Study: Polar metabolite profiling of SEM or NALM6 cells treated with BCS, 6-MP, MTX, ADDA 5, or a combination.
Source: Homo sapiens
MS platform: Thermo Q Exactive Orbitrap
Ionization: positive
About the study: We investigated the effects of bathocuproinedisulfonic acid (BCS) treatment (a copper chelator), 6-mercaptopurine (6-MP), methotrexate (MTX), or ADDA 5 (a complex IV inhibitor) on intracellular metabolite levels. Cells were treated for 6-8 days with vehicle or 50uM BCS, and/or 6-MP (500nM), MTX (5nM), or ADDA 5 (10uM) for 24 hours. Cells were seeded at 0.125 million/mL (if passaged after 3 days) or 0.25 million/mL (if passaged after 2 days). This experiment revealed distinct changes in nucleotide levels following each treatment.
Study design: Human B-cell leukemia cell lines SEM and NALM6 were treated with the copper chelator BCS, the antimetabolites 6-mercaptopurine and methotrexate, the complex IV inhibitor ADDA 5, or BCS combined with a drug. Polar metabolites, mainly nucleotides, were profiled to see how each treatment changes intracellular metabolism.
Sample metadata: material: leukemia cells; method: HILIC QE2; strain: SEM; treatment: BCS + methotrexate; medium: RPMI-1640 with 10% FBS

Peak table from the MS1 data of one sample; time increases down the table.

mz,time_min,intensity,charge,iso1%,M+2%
120.044,0.07,6.4e5,-,-,-
136.039,0.07,6.3e5,-,-,-
122.071,0.07,5.2e5,-,-,-
125.071,0.07,5.1e5,-,-,-
126.093,0.07,5.1e5,-,-,-
138.066,0.07,4.7e5,-,-,-
113.071,0.07,4.1e5,-,-,-
95.060,0.07,2.8e5,-,-,-
100.039,0.07,2.1e5,-,-,-
195.136,0.07,2.0e5,-,-,-
138.055,0.07,2.0e5,-,-,-
84.044,0.07,1.8e5,-,-,-
75.055,0.07,1.1e5,-,-,-
101.071,0.09,4.7e5,-,-,-
85.076,0.09,3.9e5,-,-,-
154.050,0.09,1.4e5,-,-,-
124.087,0.66,7.8e5,-,-,-
85.076,0.66,1.4e5,-,-,-
98.071,0.66,1.0e5,-,-,-
140.082,0.69,1.0e5,-,-,-
149.023,0.74,1.2e6,-,-,-
237.196,0.74,3.1e5,-,-,-
182.190,1.31,1.7e5,-,-,-
156.991,1.39,1.1e5,-,-,-
193.002,1.49,2.3e5,-,-,-
207.018,1.57,3.8e5,-,-,-
139.988,1.57,1.8e5,-,-,-
214.984,1.59,1.7e5,-,-,-
209.013,1.59,1.5e5,-,-,-
85.076,1.62,1.0e5,-,-,-
909.544,1.72,3.3e5,1,55,-
884.541,1.72,3.1e5,-,-,-
816.578,1.72,2.6e5,-,-,-
862.556,1.72,1.4e5,-,-,-
194.085,1.72,1.0e5,-,-,-
836.542,1.75,1.2e6,1,55,-
814.558,1.75,8.0e5,1,41,-
577.518,1.75,7.8e5,1,38,-
625.518,1.75,6.2e5,1,54,-
605.550,1.75,5.1e5,1,48,-
885.546,1.75,5.1e5,1,84,-
339.289,1.75,3.8e5,-,-,-
100.509,1.75,3.5e5,-,-,-
930.605,1.75,2.4e5,-,-,-
860.540,1.75,2.1e5,1,59,-
932.619,1.75,2.0e5,-,-,-
387.289,1.75,1.5e5,-,-,-
788.543,1.77,1.2e6,1,47,-
902.392,1.77,1.2e6,1,62,18
762.527,1.77,1.1e6,1,46,-
885.365,1.77,7.9e5,1,56,-
880.587,1.77,6.2e5,-,-,-
918.370,1.77,6.0e5,1,64,-
901.343,1.77,5.9e5,1,46,-
603.534,1.77,4.0e5,1,55,-
876.557,1.77,3.9e5,1,60,-
749.528,1.77,3.6e5,-,-,-
660.555,1.77,3.0e5,-,-,-
87.839,1.77,3.0e5,-,-,-
869.371,1.77,2.9e5,-,-,-
646.255,1.77,2.2e5,-,-,-
686.569,1.77,2.0e5,-,-,-
599.503,1.77,1.9e5,-,-,-
100.621,1.77,1.8e5,-,-,-
87.950,1.77,1.4e5,-,-,-
663.453,1.80,1.2e6,1,42,-
839.631,1.80,1.0e6,1,63,-
538.520,1.80,9.8e5,1,32,-
654.331,1.80,9.0e5,1,26,-
778.572,1.80,7.9e5,1,44,-
658.291,1.80,7.4e5,-,-,-
680.478,1.80,6.3e5,1,69,-
676.300,1.80,6.2e5,1,27,-
861.617,1.80,5.4e5,-,-,-
520.509,1.80,5.3e5,-,-,-
81.505,1.80,5.3e5,-,-,-
87.063,1.80,5.2e5,-,-,-
776.551,1.80,4.6e5,1,66,-
730.572,1.80,4.3e5,1,34,-
701.576,1.80,3.9e5,-,-,-
637.304,1.80,3.6e5,-,-,-
662.571,1.80,3.4e5,1,57,-
878.567,1.80,3.2e5,-,-,-
865.646,1.80,2.9e5,1,56,-
688.265,1.80,2.8e5,-,-,-
688.585,1.80,2.6e5,-,-,-
691.311,1.80,2.5e5,-,-,-
536.504,1.80,2.5e5,-,-,-
658.539,1.80,2.1e5,-,-,-
810.523,1.80,1.8e5,-,-,-
83.617,1.80,1.8e5,-,-,-
740.521,1.82,9.0e5,1,39,-
780.587,1.82,8.6e5,1,62,-
822.634,1.82,7.4e5,1,62,-
89.953,1.82,7.3e5,-,-,-
800.613,1.82,7.2e5,1,48,-
882.599,1.82,6.1e5,1,46,-
824.650,1.82,4.8e5,1,45,-
672.270,1.82,4.2e5,-,-,-
702.538,1.82,3.9e5,-,-,-
87.735,1.82,3.6e5,-,-,-
828.551,1.82,3.1e5,-,-,-
369.351,1.82,2.7e5,-,-,-
722.509,1.82,2.6e5,-,-,-
825.617,1.82,2.6e5,-,-,-
648.627,1.82,2.3e5,-,-,-
636.555,1.82,2.2e5,-,-,-
313.273,1.82,2.1e5,-,-,-
684.201,1.82,1.9e5,-,-,-
85.505,1.82,1.7e5,-,-,-
80.502,1.82,1.7e5,-,-,-
85.170,1.82,1.7e5,-,-,-
759.218,1.82,1.6e5,-,-,-
95.175,1.82,1.4e5,-,-,-
792.554,1.84,1.1e6,1,46,-
820.619,1.84,1.0e6,1,53,-
87.511,1.84,9.5e5,-,-,-
87.623,1.84,8.1e5,-,-,-
822.599,1.84,7.1e5,1,56,-
90.177,1.84,7.0e5,-,-,-
190.050,1.84,6.3e5,-,-,-
748.523,1.84,5.0e5,-,-,-
742.536,1.84,4.9e5,-,-,-
87.175,1.84,4.7e5,-,-,-
884.613,1.84,4.1e5,1,47,-
738.541,1.84,4.0e5,1,67,-
88.289,1.84,3.9e5,-,-,-
85.394,1.84,3.9e5,-,-,-
85.398,1.84,3.8e5,-,-,-
89.618,1.84,3.4e5,-,-,-
738.505,1.84,3.4e5,-,-,-
881.588,1.84,3.4e5,-,-,-
783.602,1.84,3.4e5,-,-,-
88.512,1.84,3.4e5,-,-,-
634.539,1.84,2.9e5,1,52,-
89.840,1.84,2.8e5,-,-,-
92.284,1.84,2.4e5,-,-,-
612.554,1.84,2.3e5,-,-,-
610.539,1.84,2.2e5,-,-,-
86.727,1.84,2.2e5,-,-,-
92.956,1.84,2.2e5,-,-,-
371.101,1.84,2.1e5,-,-,-
90.290,1.84,2.1e5,-,-,-
714.541,1.84,1.8e5,-,-,-
92.620,1.84,1.7e5,-,-,-
81.729,1.84,1.5e5,-,-,-
94.951,1.84,1.5e5,-,-,-
774.634,1.87,1.2e6,1,57,15
86.951,1.87,1.2e6,-,-,-
84.285,1.87,1.1e6,-,-,-
700.570,1.87,1.0e6,-,-,-
384.771,1.87,9.9e5,2,54,-
804.551,1.87,9.4e5,1,57,-
720.551,1.87,9.2e5,1,46,-
813.681,1.87,8.7e5,1,55,27
798.595,1.87,7.2e5,1,60,-
279.159,1.87,6.3e5,-,-,-
87.063,1.87,5.9e5,-,-,-
84.396,1.87,5.2e5,-,-,-
864.642,1.87,4.5e5,-,-,-
728.521,1.87,4.5e5,1,57,-
84.507,1.87,4.4e5,-,-,-
764.521,1.87,4.3e5,-,-,-
820.582,1.87,3.8e5,-,-,-
81.618,1.87,3.2e5,-,-,-
84.731,1.87,3.1e5,-,-,-
82.951,1.87,2.8e5,-,-,-
740.557,1.87,2.8e5,-,-,-
92.732,1.87,2.8e5,-,-,-
82.955,1.87,2.7e5,-,-,-
79.841,1.87,2.5e5,-,-,-
692.521,1.87,2.5e5,-,-,-
223.063,1.87,2.4e5,-,-,-
81.170,1.87,2.1e5,-,-,-
690.506,1.87,1.9e5,-,-,-
399.250,1.89,1.2e6,1,21,-
342.190,1.89,1.2e6,-,-,-
754.535,1.89,1.2e6,1,51,-
338.341,1.89,1.1e6,1,26,-
776.581,1.89,8.6e5,1,44,-
466.175,1.89,7.3e5,-,-,-
78.174,1.89,7.2e5,-,-,-
818.603,1.89,6.9e5,1,45,-
449.148,1.89,6.9e5,-,-,-
125.000,1.89,6.6e5,-,-,-
716.521,1.89,6.0e5,1,44,-
81.505,1.89,5.9e5,-,-,-
690.540,1.89,5.2e5,1,67,-
824.615,1.89,5.1e5,-,-,-
731.604,1.89,4.8e5,-,-,-
312.325,1.89,4.5e5,-,-,-
678.505,1.89,4.3e5,1,42,-
778.535,1.89,4.2e5,-,-,-
742.573,1.89,4.1e5,1,55,-
277.179,1.89,4.1e5,-,-,-
811.666,1.89,3.4e5,-,-,-
638.571,1.89,3.2e5,1,65,-
502.040,1.89,3.1e5,-,-,-
78.503,1.89,3.0e5,-,-,-
728.556,1.89,2.6e5,-,-,-
886.628,1.89,2.2e5,-,-,-
85.174,1.89,2.1e5,-,-,-
842.658,1.89,2.0e5,-,-,-
85.842,1.89,1.8e5,-,-,-
692.556,1.92,9.6e5,1,47,-
870.994,1.92,8.3e5,1,40,-
675.541,1.92,8.1e5,1,36,-
425.010,1.92,8.0e5,-,-,-
84.507,1.92,7.7e5,-,-,-
680.520,1.92,6.5e5,1,42,-
392.254,1.92,5.6e5,-,-,-
352.320,1.92,5.5e5,-,-,-
438.971,1.92,5.3e5,-,-,-
689.557,1.92,4.0e5,-,-,-
401.341,1.92,3.8e5,-,-,-
866.038,1.92,3.7e5,-,-,-
87.398,1.92,3.6e5,-,-,-
749.620,1.92,3.4e5,-,-,-
172.141,1.92,3.3e5,-,-,-
764.556,1.92,3.2e5,-,-,-
297.242,1.92,3.1e5,-,-,-
462.966,1.92,3.1e5,-,-,-
78.285,1.92,2.8e5,-,-,-
81.393,1.92,2.8e5,-,-,-
84.619,1.92,2.7e5,-,-,-
449.348,1.92,2.7e5,-,-,-
354.336,1.92,2.5e5,-,-,-
295.226,1.92,2.5e5,-,-,-
84.283,1.92,2.4e5,-,-,-
86.950,1.92,2.3e5,-,-,-
664.527,1.92,2.3e5,-,-,-
717.589,1.92,2.3e5,-,-,-
410.940,1.92,2.1e5,-,-,-
817.647,1.92,1.7e5,-,-,-
752.520,1.92,1.7e5,-,-,-
118.065,1.94,1.2e6,-,-,-
237.112,1.94,1.1e6,-,-,-
209.117,1.94,1.1e6,-,-,-
255.122,1.94,8.7e5,-,-,-
378.968,1.94,6.5e5,-,-,-
193.122,1.94,6.5e5,-,-,-
453.368,1.94,6.1e5,-,-,-
299.161,1.94,5.1e5,-,-,-
267.195,1.94,5.0e5,-,-,-
336.325,1.94,4.6e5,-,-,-
251.000,1.94,4.4e5,-,-,-
331.001,1.94,4.4e5,-,-,-
281.174,1.94,3.7e5,-,-,-
98.984,1.94,3.7e5,-,-,-
439.352,1.94,3.0e5,-,-,-
164.079,1.94,2.9e5,-,-,-
252.997,1.94,2.6e5,-,-,-
115.075,1.94,2.3e5,-,-,-
279.231,1.94,2.2e5,-,-,-
295.190,1.97,8.5e5,-,-,-
293.174,1.97,6.7e5,-,-,-
387.192,1.97,5.7e5,-,-,-
269.211,1.97,5.0e5,-,-,-
549.977,1.97,5.0e5,-,-,-
277.200,1.97,4.6e5,-,-,-
343.153,1.97,4.6e5,-,-,-
530.288,1.97,3.7e5,-,-,-
265.179,1.97,3.3e5,-,-,-
376.095,1.97,3.3e5,-,-,-
223.169,1.97,3.3e5,-,-,-
249.185,1.97,3.1e5,-,-,-
294.206,1.97,3.1e5,-,-,-
213.148,1.97,3.1e5,-,-,-
241.180,1.97,2.9e5,-,-,-
291.252,1.97,2.8e5,-,-,-
294.227,1.97,2.4e5,-,-,-
227.200,1.97,2.3e5,-,-,-
344.206,1.97,2.1e5,-,-,-
177.127,1.97,2.1e5,-,-,-
253.216,1.97,2.1e5,-,-,-
485.358,1.97,1.9e5,-,-,-
243.183,1.99,9.5e5,2,49,-
195.138,1.99,5.0e5,-,-,-
501.114,1.99,4.6e5,-,-,-
105.033,1.99,4.1e5,-,-,-
225.196,1.99,3.8e5,-,-,-
306.125,1.99,3.7e5,-,-,-
237.185,1.99,3.7e5,-,-,-
706.584,1.99,3.5e5,-,-,-
101.060,1.99,3.4e5,-,-,-
123.117,1.99,3.1e5,-,-,-
572.334,1.99,2.3e5,-,-,-
280.263,1.99,2.3e5,-,-,-
279.180,1.99,1.9e5,-,-,-
151.096,1.99,1.7e5,-,-,-
251.164,1.99,1.5e5,-,-,-
269.138,2.01,6.6e5,-,-,-
255.159,2.01,6.2e5,-,-,-
209.060,2.01,5.9e5,-,-,-
211.169,2.01,5.1e5,-,-,-
251.200,2.01,4.4e5,-,-,-
293.195,2.01,3.4e5,-,-,-
546.356,2.01,3.2e5,-,-,-
278.094,2.01,3.0e5,-,-,-
255.195,2.01,2.8e5,-,-,-
185.117,2.01,2.6e5,-,-,-
253.179,2.01,2.6e5,-,-,-
239.164,2.01,2.5e5,-,-,-
179.107,2.01,2.2e5,-,-,-
265.216,2.01,2.2e5,-,-,-
344.279,2.01,2.0e5,-,-,-
277.237,2.01,2.0e5,-,-,-
272.185,2.01,1.7e5,-,-,-
309.226,2.04,8.8e5,-,-,-
167.107,2.04,4.9e5,-,-,-
502.292,2.04,4.2e5,-,-,-
487.099,2.04,4.1e5,-,-,-
358.367,2.04,3.6e5,-,-,-
288.253,2.04,3.4e5,-,-,-
181.122,2.04,3.1e5,-,-,-
568.339,2.04,2.6e5,-,-,-
205.159,2.04,2.4e5,-,-,-
191.164,2.04,2.1e5,-,-,-
125.096,2.04,1.7e5,-,-,-
378.987,2.06,8.8e5,-,-,-
544.340,2.06,8.7e5,1,34,-
217.107,2.06,7.4e5,-,-,-
370.046,2.06,6.6e5,-,-,-
192.138,2.06,5.4e5,-,-,-
193.159,2.06,4.0e5,-,-,-
137.096,2.06,3.3e5,-,-,-
225.148,2.06,3.0e5,-,-,-
482.323,2.06,2.8e5,-,-,-
570.355,2.06,2.8e5,-,-,-
237.148,2.06,2.5e5,-,-,-
207.159,2.06,1.7e5,-,-,-
728.556,2.06,1.4e5,-,-,-
357.087,2.09,1.0e6,1,19,-
178.123,2.09,1.0e6,-,-,-
114.037,2.09,9.0e5,-,-,-
254.211,2.09,7.9e5,-,-,-
209.153,2.09,7.4e5,-,-,-
332.069,2.09,5.9e5,-,-,-
272.222,2.09,5.8e5,-,-,-
163.133,2.09,5.5e5,-,-,-
356.013,2.09,5.1e5,-,-,-
242.175,2.09,4.7e5,-,-,-
175.148,2.09,4.6e5,-,-,-
393.158,2.09,3.3e5,-,-,-
173.081,2.09,2.6e5,-,-,-
464.282,2.09,2.5e5,-,-,-
197.154,2.09,2.3e5,-,-,-
133.101,2.09,2.3e5,-,-,-
373.061,2.09,2.3e5,-,-,-
241.170,2.09,2.0e5,-,-,-
473.083,2.11,5.3e5,-,-,-
214.180,2.11,5.1e5,-,-,-
123.080,2.11,4.8e5,-,-,-
91.054,2.11,4.2e5,-,-,-
307.110,2.11,4.1e5,-,-,-
295.211,2.11,3.5e5,-,-,-
494.324,2.11,3.5e5,-,-,-
352.132,2.11,3.4e5,-,-,-
189.069,2.11,3.0e5,-,-,-
520.335,2.11,2.5e5,-,-,-
139.075,2.11,2.4e5,-,-,-
179.143,2.11,2.3e5,-,-,-
526.378,2.11,2.3e5,-,-,-
252.060,2.11,1.7e5,-,-,-
318.054,2.13,9.5e5,-,-,-
378.074,2.13,7.7e5,-,-,-
250.063,2.13,5.7e5,-,-,-
240.195,2.13,4.3e5,-,-,-
211.096,2.13,3.1e5,-,-,-
191.143,2.13,3.0e5,-,-,-
211.133,2.13,2.6e5,-,-,-
220.133,2.13,2.3e5,-,-,-
229.143,2.13,2.0e5,-,-,-
532.084,2.13,2.0e5,-,-,-
165.127,2.13,1.9e5,-,-,-
216.196,2.16,7.9e5,-,-,-
153.091,2.16,2.9e5,-,-,-
281.139,2.16,2.0e5,-,-,-
199.169,2.16,1.7e5,-,-,-
749.582,2.16,1.4e5,-,-,-
208.169,2.18,1.2e6,-,-,-
163.148,2.18,1.1e6,-,-,-
309.126,2.18,1.0e6,1,16,-
181.159,2.18,8.1e5,-,-,-
432.280,2.18,4.8e5,-,-,-
237.169,2.18,4.7e5,-,-,-
173.132,2.18,4.2e5,-,-,-
227.164,2.18,3.9e5,-,-,-
124.112,2.18,3.7e5,-,-,-
138.128,2.18,3.7e5,-,-,-
476.306,2.18,3.6e5,-,-,-
302.243,2.18,3.1e5,-,-,-
299.112,2.18,2.6e5,-,-,-
414.299,2.18,2.2e5,-,-,-
151.112,2.18,2.0e5,-,-,-
252.097,2.21,7.4e5,-,-,-
266.172,2.21,6.3e5,-,-,-
180.102,2.21,5.9e5,-,-,-
209.092,2.21,4.5e5,-,-,-
243.206,2.21,3.4e5,-,-,-
